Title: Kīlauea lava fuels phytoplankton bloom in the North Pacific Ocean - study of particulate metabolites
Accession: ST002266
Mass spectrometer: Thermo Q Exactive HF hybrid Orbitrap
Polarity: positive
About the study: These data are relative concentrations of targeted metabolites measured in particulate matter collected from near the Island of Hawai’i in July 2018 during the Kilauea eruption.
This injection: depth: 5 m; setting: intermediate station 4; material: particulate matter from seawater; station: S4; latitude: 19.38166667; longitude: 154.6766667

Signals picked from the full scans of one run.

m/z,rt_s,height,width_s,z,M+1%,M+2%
357.1684,521,4.4e4,2,-,-,-
110.5189,521,1.2e5,407,-,-,-
120.0238,521,4.0e4,21,-,-,-
102.0256,521,3.6e4,5,-,-,-
188.5633,522,2.0e5,2,-,-,-
257.1746,522,3.7e4,2,-,-,-
111.0205,522,4.6e5,3,-,-,-
200.9912,522,4.1e4,5,-,-,-
181.1223,522,3.9e4,5,-,-,-
123.0405,523,9.2e5,6,-,-,-
167.0701,523,4.3e4,6,-,-,-
277.1798,523,1.6e5,3,1,21,-
343.2955,523,1.0e5,4,-,-,-
161.0961,523,3.9e4,2,-,-,-
415.1904,523,7.5e4,3,-,-,-
262.1438,523,5.5e4,3,-,-,-
203.1066,523,4.2e4,3,-,-,-
199.0936,523,4.1e4,2,-,-,-
219.6069,524,6.6e4,3,-,-,-
374.1640,524,4.6e4,3,-,-,-
188.5633,524,1.7e5,5,2,14,-
140.0212,524,5.0e5,447,-,-,-
94.5462,524,2.0e5,15,-,-,-
166.1590,524,6.6e4,2,-,-,-
304.6903,524,4.0e4,22,-,-,-
212.1645,524,3.8e4,3,-,-,-
102.0917,525,6.4e4,4,-,-,-
222.6283,525,5.6e4,3,-,-,-
197.0201,525,5.1e4,9,-,-,-
111.0205,525,4.4e5,5,-,-,-
404.2068,525,1.5e5,3,1,25,-
123.5453,525,1.2e5,106,-,-,-
183.9885,525,4.4e4,6,-,-,-
387.1802,526,2.1e5,3,1,28,-
156.9906,526,1.9e5,6,-,-,-
432.2381,526,9.1e4,3,1,37,-
95.0496,527,1.7e5,4,-,-,-
131.0350,527,4.0e4,16,-,-,-
229.1798,527,3.8e4,3,-,-,-
183.9884,528,4.1e4,2,-,-,-
